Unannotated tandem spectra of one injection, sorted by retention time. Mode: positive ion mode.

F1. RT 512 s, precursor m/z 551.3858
major (50-100%):
551.394	549.375
moderate (15-50%):
537.009	528.983	446.750	377.310	365.192	341.297	322.033	246.142	223.128	211.105	167.087	135.102

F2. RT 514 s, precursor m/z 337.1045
major (50-100%):
337.103	245.855
moderate (15-50%):
335.258	332.980	332.316	321.288	319.295	319.232	270.252	152.093	101.060

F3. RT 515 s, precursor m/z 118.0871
major (50-100%):
118.087
minor (0-15%):
107.513	76.012

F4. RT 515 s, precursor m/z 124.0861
major (50-100%):
124.085
minor (0-15%):
103.004

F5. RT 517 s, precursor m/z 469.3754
major (50-100%):
467.347
moderate (15-50%):
467.422	466.163	420.154	403.075	284.819	271.178	267.098	209.157	205.112	149.139	139.080	129.075	89.057

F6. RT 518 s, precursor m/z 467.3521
major (50-100%):
467.357	465.168
moderate (15-50%):
465.327	464.448	452.373	451.363	435.358	421.357	412.759	410.806	178.120	140.066	111.121
minor (0-15%):
462.847

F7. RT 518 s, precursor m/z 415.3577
major (50-100%):
415.359	233.226	214.073
moderate (15-50%):
413.323	413.272	398.347	398.308	348.810	302.138	301.144	295.147	189.131	163.113	141.089

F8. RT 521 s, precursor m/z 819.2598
major (50-100%):
819.264	816.412	570.429	563.366	525.861	447.291	429.247	413.295	305.877	175.130	157.123	115.074
moderate (15-50%):
431.240	224.165

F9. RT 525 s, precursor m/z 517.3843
major (50-100%):
517.377	515.355	261.145
moderate (15-50%):
448.819	349.277	313.269	308.833	262.143	252.886	249.967	248.085	184.884	175.068	144.111

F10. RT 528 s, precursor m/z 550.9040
major (50-100%):
260.961	214.152	175.129	153.132
moderate (15-50%):
548.849	432.839	422.819	421.230	319.928	296.326	295.222	212.914	173.153	115.111

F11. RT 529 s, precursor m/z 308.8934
major (50-100%):
307.217	296.234	278.902	267.169	266.114	219.874	219.170	184.890	158.969	106.956	90.977
moderate (15-50%):
308.896	242.847	163.077

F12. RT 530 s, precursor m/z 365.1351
major (50-100%):
365.132	196.977
moderate (15-50%):
350.065	242.841	226.957	220.228	205.938	184.889	182.906	161.080	158.963	151.105	147.051

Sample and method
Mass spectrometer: maXis
Method: C18 positive ESI, maXis Q-TOF
Run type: blank
Project: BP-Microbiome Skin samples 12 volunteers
